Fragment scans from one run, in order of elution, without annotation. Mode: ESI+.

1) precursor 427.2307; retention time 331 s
above 30% of base peak at m/z 427.2307.
5-30% at m/z 425.2502.
below 5% at m/z 424.3031 424.2354 387.2065 357.1264 285.1024 247.0842 229.0686 155.1064.

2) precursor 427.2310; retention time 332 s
above 30% of base peak at m/z 427.2323 425.2507.
5-30% at m/z 424.3090 424.2427 387.2071 369.1954 267.1237 247.0849 227.1296.
below 5% at m/z 406.3436 259.1217 245.0597 231.0854 211.0939 125.0944.

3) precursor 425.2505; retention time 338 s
above 30% of base peak at m/z 425.2517 423.2378.
5-30% at m/z 130.0862.
below 5% at m/z 135.0824 131.0876.

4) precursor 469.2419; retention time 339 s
above 30% of base peak at m/z 469.2401.
5-30% at m/z 467.2609 140.0692.
below 5% at m/z 467.2284 387.2007 369.2026 351.1939 293.2088 263.0865 245.0676 151.1103 125.0955 121.1010.

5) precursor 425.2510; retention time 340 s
above 30% of base peak at m/z 425.2512.
5-30% at m/z 423.2338 130.0865.
below 5% at m/z 387.2095 369.1990 267.1229 245.0729 244.1340 125.0956 84.0821.

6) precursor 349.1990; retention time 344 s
above 30% of base peak at m/z 349.1983.
5-30% at m/z 347.1858 223.0899 95.0831 69.0721.

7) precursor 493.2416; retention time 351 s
above 30% of base peak at m/z 493.2404.
5-30% at m/z 383.1708 365.1686 336.2287 335.2186 335.1963 306.2076 277.2202 251.1250 249.1040 189.1127 125.0975 109.1032.

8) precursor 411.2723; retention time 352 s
above 30% of base peak at m/z 411.2710 409.2547 409.2248.
5-30% at m/z 299.1475.
below 5% at m/z 383.1708 365.1563 269.1363.

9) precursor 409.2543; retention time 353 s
above 30% of base peak at m/z 409.2552.
5-30% at m/z 164.0711.
below 5% at m/z 407.2445 407.2007 383.1766 372.2187 365.1681 299.1481 281.1281 269.1395 263.0816 151.1073.

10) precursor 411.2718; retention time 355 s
above 30% of base peak at m/z 411.2717 409.2556.
5-30% at m/z 409.2264 390.3029 281.1357 259.0859.
below 5% at m/z 389.2220 387.2103 369.1966 329.1645 245.0680 229.0754.

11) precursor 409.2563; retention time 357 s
above 30% of base peak at m/z 409.2575.
5-30% at m/z 385.1934 367.1763.
below 5% at m/z 407.2413 390.3013 255.1183.

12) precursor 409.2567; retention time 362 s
above 30% of base peak at m/z 409.2567.
below 5% at m/z 407.2395 390.2523 367.1797 353.1951 279.2337 269.1349 259.0844 247.0825.

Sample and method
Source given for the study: food metagenome
Mass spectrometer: maXis
Preparation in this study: Standard ethanol extraction; C18 reversed-phase UHPLC; Bruker maXis Impact QTOF, positive polarity LC-MS/MS.
Material: poppy seed
Method: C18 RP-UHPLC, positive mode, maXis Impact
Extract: ethanol
Title: GFOP - Food - Plate11 grain nut
Keywords: Global FoodOmics, GFOP, food, grain, nut, metabolome
